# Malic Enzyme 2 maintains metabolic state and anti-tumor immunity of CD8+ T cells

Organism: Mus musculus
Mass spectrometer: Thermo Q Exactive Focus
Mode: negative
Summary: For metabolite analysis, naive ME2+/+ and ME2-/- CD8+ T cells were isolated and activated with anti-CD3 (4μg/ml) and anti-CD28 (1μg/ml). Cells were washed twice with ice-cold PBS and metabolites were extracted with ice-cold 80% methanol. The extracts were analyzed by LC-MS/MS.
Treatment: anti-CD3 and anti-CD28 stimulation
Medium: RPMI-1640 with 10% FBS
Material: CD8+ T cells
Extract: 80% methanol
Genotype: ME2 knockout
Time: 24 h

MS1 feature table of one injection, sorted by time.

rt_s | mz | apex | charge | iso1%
420 | 439.484 | 1.9e5 | - | -
420 | 392.319 | 1.8e5 | - | -
420 | 787.668 | 1.7e5 | - | -
420 | 819.675 | 1.7e5 | - | -
420 | 443.325 | 1.6e5 | - | -
420 | 390.988 | 1.4e5 | - | -
420 | 770.000 | 1.4e5 | - | -
421 | 355.985 | 1.3e6 | - | -
421 | 328.485 | 1.2e6 | - | -
421 | 836.011 | 1.1e6 | - | -
421 | 839.339 | 6.1e5 | - | -
421 | 436.489 | 5.2e5 | - | -
421 | 803.338 | 2.9e5 | - | -
421 | 838.341 | 2.7e5 | - | -
421 | 443.991 | 2.6e5 | - | -
421 | 447.320 | 2.4e5 | - | -
421 | 864.010 | 2.2e5 | - | -
421 | 545.491 | 1.9e5 | - | -
421 | 643.662 | 1.7e5 | - | -
421 | 879.002 | 1.7e5 | - | -
421 | 839.673 | 1.6e5 | - | -
422 | 838.507 | 7.2e5 | - | -
422 | 784.339 | 6.5e5 | - | -
422 | 766.005 | 5.8e5 | - | -
422 | 640.334 | 2.3e5 | - | -
422 | 691.340 | 1.6e5 | - | -
422 | 821.671 | 1.6e5 | - | -
422 | 657.336 | 1.6e5 | - | -
423 | 106.041 | 9.4e5 | - | -
423 | 697.332 | 5.1e5 | - | -
423 | 835.512 | 3.4e5 | - | -
423 | 514.995 | 3.3e5 | - | -
423 | 820.340 | 1.9e5 | - | -
424 | 693.337 | 7.1e5 | - | -
424 | 604.998 | 3.7e5 | - | -
424 | 729.006 | 1.7e5 | - | -
424 | 852.757 | 1.6e5 | - | -
424 | 848.762 | 1.5e5 | - | -
424 | 880.756 | 1.3e5 | - | -
425 | 552.661 | 5.0e5 | - | -
